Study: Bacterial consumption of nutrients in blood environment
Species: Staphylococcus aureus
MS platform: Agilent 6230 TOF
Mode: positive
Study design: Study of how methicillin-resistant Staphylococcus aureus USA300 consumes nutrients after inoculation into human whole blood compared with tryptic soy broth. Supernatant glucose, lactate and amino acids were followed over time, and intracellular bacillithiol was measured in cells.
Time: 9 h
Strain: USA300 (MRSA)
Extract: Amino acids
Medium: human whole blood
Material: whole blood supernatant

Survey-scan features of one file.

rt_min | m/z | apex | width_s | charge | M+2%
17.17 | 209.184 | 8.2e3 | 116 | - | -
17.17 | 254.109 | 7.2e3 | 11 | - | -
17.18 | 231.108 | 3.5e4 | 24 | - | -
17.18 | 159.006 | 1.8e4 | 8 | - | -
17.18 | 279.094 | 1.3e4 | 22 | - | -
17.20 | 285.107 | 1.2e4 | 15 | - | -
17.20 | 191.066 | 1.1e4 | 9 | - | -
17.20 | 142.072 | 9.4e3 | 27 | - | -
17.20 | 115.551 | 7.1e3 | 150 | - | -
17.22 | 270.111 | 1.5e4 | 386 | - | -
17.22 | 305.113 | 1.2e4 | 41 | - | -
17.22 | 113.050 | 7.3e3 | 6 | - | -
17.23 | 319.136 | 7.6e3 | 49 | - | -
17.23 | 146.575 | 6.7e3 | 57 | - | -
17.25 | 192.061 | 9.3e3 | 5 | - | -
17.25 | 224.103 | 7.4e3 | 38 | - | -
17.27 | 199.128 | 9.2e3 | 25 | - | -
17.28 | 115.045 | 3.3e4 | 146 | - | -
17.28 | 218.145 | 6.6e3 | 12 | - | -
17.30 | 399.246 | 7.4e3 | 43 | - | -
17.30 | 212.099 | 7.0e3 | 8 | - | -
17.32 | 233.074 | 1.5e4 | 35 | - | -
17.32 | 295.142 | 1.1e4 | 9 | - | -
17.32 | 276.090 | 8.0e3 | 13 | - | -
17.33 | 262.091 | 1.3e4 | 19 | - | -
17.33 | 321.026 | 7.5e3 | 39 | - | -
17.35 | 171.086 | 1.4e4 | 15 | - | -
17.35 | 192.058 | 1.0e4 | 6 | - | -
17.35 | 176.140 | 7.7e3 | 145 | - | -
17.35 | 329.160 | 6.8e3 | 38 | - | -
17.37 | 205.051 | 1.2e4 | 11 | - | -
17.37 | 199.125 | 8.3e3 | 6 | - | -
17.38 | 113.048 | 9.1e3 | 33 | - | -
17.42 | 322.187 | 1.7e4 | 31 | - | -
17.42 | 302.973 | 8.1e3 | 59 | - | -
17.42 | 520.343 | 7.3e3 | 115 | - | -
17.42 | 362.980 | 7.3e3 | 58 | - | -
17.43 | 281.121 | 6.9e3 | 9 | - | -
17.43 | 234.104 | 6.8e3 | 10 | - | -
17.45 | 200.006 | 1.9e4 | 220 | - | -
17.45 | 315.025 | 8.6e3 | 11 | - | -
17.45 | 216.080 | 8.2e3 | 14 | - | -
17.47 | 189.061 | 6.9e3 | 10 | - | -
17.48 | 144.119 | 1.6e4 | 137 | - | -
17.48 | 188.124 | 6.5e3 | 23 | - | -
17.50 | 272.099 | 9.5e3 | 35 | - | -
17.52 | 175.029 | 8.1e3 | 26 | - | -
17.53 | 231.106 | 3.4e4 | 17 | - | -
17.53 | 235.164 | 7.5e3 | 29 | - | -
17.53 | 224.107 | 6.6e3 | 10 | - | -
17.55 | 142.071 | 1.0e4 | 43 | - | -
17.55 | 309.133 | 8.9e3 | 67 | - | -
17.55 | 281.126 | 8.3e3 | 17 | - | -
17.55 | 98.095 | 7.7e3 | 326 | - | -
17.57 | 276.212 | 6.7e3 | 14 | - | -
17.58 | 322.183 | 1.7e4 | 7 | - | -
17.60 | 215.114 | 2.2e4 | 47 | - | -
17.60 | 159.004 | 1.8e4 | 12 | - | -
17.62 | 248.083 | 1.4e4 | 12 | - | -
17.62 | 172.030 | 1.3e4 | 182 | - | -
17.62 | 170.074 | 1.2e4 | 7 | - | -
17.63 | 112.551 | 1.2e4 | 16 | - | -
17.63 | 262.086 | 1.1e4 | 11 | - | -
17.63 | 277.101 | 8.8e3 | 35 | - | -
17.63 | 216.081 | 8.2e3 | 23 | - | -
17.63 | 280.160 | 6.8e3 | 19 | - | -
17.63 | 218.147 | 6.6e3 | 9 | - | -
17.65 | 127.032 | 3.5e4 | 42 | - | -
17.65 | 127.068 | 3.3e4 | 42 | - | -
17.65 | 175.029 | 7.8e3 | 19 | - | -
17.65 | 369.065 | 7.0e3 | 50 | - | -
17.67 | 219.139 | 8.2e3 | 10 | - | -
17.67 | 302.969 | 7.9e3 | 10 | - | -
17.68 | 76.037 | 1.8e4 | 85 | - | -
17.68 | 240.122 | 7.8e3 | 24 | - | -
17.70 | 104.099 | 1.5e4 | 11 | - | -
17.70 | 234.109 | 9.1e3 | 14 | - | -
17.70 | 352.958 | 7.0e3 | 61 | - | -
17.70 | 147.001 | 7.0e3 | 34 | - | -
17.70 | 294.017 | 6.7e3 | 7 | - | -
17.72 | 313.998 | 1.0e4 | 25 | - | -
17.73 | 159.007 | 1.8e4 | 49 | - | -
17.73 | 248.079 | 1.3e4 | 7 | - | -
17.73 | 204.025 | 7.3e3 | 8 | - | -
17.75 | 213.108 | 1.6e4 | 87 | - | -
17.75 | 115.080 | 1.5e4 | 141 | - | -
17.77 | 68.020 | 7.2e3 | 100 | - | -
17.78 | 232.106 | 1.3e4 | 9 | - | -
17.78 | 235.101 | 1.2e4 | 40 | - | -
17.78 | 279.096 | 1.2e4 | 9 | - | -
17.78 | 262.090 | 1.1e4 | 12 | - | -
17.78 | 179.541 | 8.7e3 | 84 | - | -
17.78 | 321.029 | 7.2e3 | 7 | - | -
17.78 | 219.128 | 7.2e3 | 6 | - | -
17.82 | 315.030 | 9.1e3 | 43 | - | -
17.83 | 276.084 | 8.8e3 | 68 | - | -
17.85 | 295.146 | 1.5e4 | 23 | - | -
17.87 | 188.059 | 1.6e4 | 136 | - | -
17.87 | 279.099 | 1.2e4 | 15 | - | -
17.87 | 234.108 | 9.7e3 | 8 | - | -
17.87 | 236.114 | 8.4e3 | 9 | - | -
17.87 | 179.539 | 7.7e3 | 6 | - | -
17.87 | 329.158 | 6.8e3 | 18 | - | -
17.88 | 104.061 | 7.7e3 | 24 | - | -
17.90 | 112.554 | 1.3e4 | 26 | - | -
17.90 | 209.185 | 7.6e3 | 11 | - | -
17.92 | 233.076 | 1.4e4 | 10 | - | -
17.92 | 307.123 | 1.3e4 | 23 | - | -
17.92 | 200.051 | 1.2e4 | 29 | - | -
17.92 | 113.046 | 9.1e3 | 20 | - | -
17.92 | 313.159 | 7.4e3 | 21 | - | -
17.92 | 266.111 | 6.8e3 | 9 | - | -
17.93 | 147.003 | 6.8e3 | 14 | - | -
17.95 | 278.209 | 2.0e4 | 46 | - | -
17.95 | 84.994 | 1.3e4 | 15 | - | -
17.97 | 291.100 | 1.0e4 | 64 | - | -
17.97 | 314.001 | 9.5e3 | 19 | - | -
17.97 | 219.137 | 6.8e3 | 11 | - | -
17.98 | 281.124 | 8.7e3 | 5 | - | -
18.00 | 272.101 | 9.6e3 | 46 | - | -
18.02 | 203.062 | 1.9e4 | 54 | - | -
18.02 | 104.105 | 1.5e4 | 98 | - | -
18.02 | 266.107 | 6.7e3 | 8 | - | -
18.03 | 199.126 | 8.3e3 | 16 | - | -
18.03 | 276.091 | 7.9e3 | 18 | - | -
18.05 | 322.183 | 1.8e4 | 22 | - | -
18.05 | 293.172 | 1.3e4 | 148 | - | -
18.07 | 192.076 | 1.1e4 | 9 | - | -
18.07 | 352.954 | 8.9e3 | 8 | - | -
18.07 | 154.072 | 7.9e3 | 102 | - | -
18.07 | 204.026 | 7.2e3 | 11 | - | -
18.08 | 293.113 | 1.6e4 | 7 | - | -
18.10 | 248.082 | 1.3e4 | 5 | - | -
18.10 | 108.106 | 9.7e3 | 197 | - | -
18.10 | 313.995 | 8.3e3 | 6 | - | -
18.10 | 321.025 | 7.6e3 | 12 | - | -
18.10 | 276.214 | 6.9e3 | 33 | - | -
18.12 | 195.097 | 3.2e4 | 36 | - | -
18.12 | 293.117 | 1.8e4 | 7 | - | -
18.12 | 142.070 | 9.9e3 | 15 | - | -
18.12 | 254.109 | 8.3e3 | 25 | - | -
18.12 | 327.145 | 7.0e3 | 23 | - | -
18.13 | 285.112 | 1.3e4 | 21 | - | -
18.13 | 84.994 | 1.2e4 | 7 | - | -
18.13 | 219.138 | 7.7e3 | 9 | - | -
18.15 | 345.015 | 6.6e3 | 25 | - | -
18.17 | 170.076 | 1.4e4 | 39 | - | -
18.17 | 302.967 | 7.8e3 | 11 | - | -
18.18 | 159.002 | 1.7e4 | 9 | - | -
18.18 | 273.081 | 9.3e3 | 43 | - | -
18.18 | 280.157 | 8.7e3 | 15 | - | -
18.20 | 246.123 | 1.2e4 | 80 | - | -
18.20 | 209.184 | 7.7e3 | 20 | - | -
18.20 | 154.073 | 6.6e3 | 52 | - | -
18.22 | 232.107 | 1.4e4 | 29 | - | -
18.22 | 150.123 | 1.1e4 | 173 | - | -
18.22 | 172.088 | 1.1e4 | 297 | - | -
18.22 | 113.050 | 8.7e3 | 15 | - | -
18.23 | 235.105 | 1.2e4 | 11 | - | -
18.23 | 179.540 | 9.6e3 | 19 | - | -
18.25 | 240.125 | 8.5e3 | 31 | - | -
18.25 | 281.126 | 7.7e3 | 11 | - | -
18.27 | 307.121 | 1.2e4 | 130 | - | -
18.27 | 279.104 | 1.0e4 | 13 | - | -
18.28 | 262.089 | 1.2e4 | 18 | - | -
18.28 | 234.114 | 1.2e4 | 11 | - | -
18.28 | 276.089 | 8.6e3 | 24 | - | -
18.28 | 204.027 | 7.0e3 | 8 | - | -
18.28 | 316.977 | 6.9e3 | 41 | - | -
18.30 | 277.176 | 6.5e3 | 50 | - | -
18.32 | 302.972 | 8.5e3 | 11 | - | -
18.32 | 212.100 | 7.9e3 | 9 | - | -
18.32 | 399.247 | 7.9e3 | 31 | - | -
18.32 | 254.114 | 7.4e3 | 15 | - | -
18.33 | 249.102 | 1.7e4 | 66 | - | -
18.33 | 311.152 | 1.5e4 | 25 | - | -
18.33 | 205.055 | 1.5e4 | 59 | - | -
18.33 | 279.107 | 1.1e4 | 8 | - | -
18.33 | 277.105 | 1.1e4 | 16 | - | -
18.33 | 281.131 | 9.1e3 | 25 | - | -
18.33 | 147.003 | 6.5e3 | 24 | - | -
18.35 | 285.109 | 1.2e4 | 10 | - | -
18.35 | 327.076 | 1.1e4 | 142 | - | -
18.35 | 115.552 | 7.6e3 | 33 | - | -
18.38 | 127.045 | 3.5e4 | 7 | - | -
18.38 | 199.012 | 2.7e4 | 26 | - | -
18.38 | 76.037 | 1.8e4 | 33 | - | -
18.40 | 159.005 | 1.5e4 | 7 | - | -
18.40 | 158.083 | 1.4e4 | 492 | - | -
18.40 | 246.124 | 1.2e4 | 9 | - | -
18.42 | 189.060 | 7.6e3 | 23 | - | -
18.43 | 84.995 | 1.4e4 | 49 | - | -
18.43 | 327.151 | 7.1e3 | 8 | - | -
18.45 | 352.956 | 7.7e3 | 90 | - | -
18.45 | 329.156 | 7.0e3 | 29 | - | -
18.45 | 520.348 | 6.9e3 | 10 | - | -
18.47 | 192.079 | 1.0e4 | 15 | - | -
18.48 | 224.105 | 7.7e3 | 16 | - | -
18.50 | 293.115 | 1.8e4 | 9 | - | -
18.50 | 205.058 | 1.5e4 | 71 | - | -
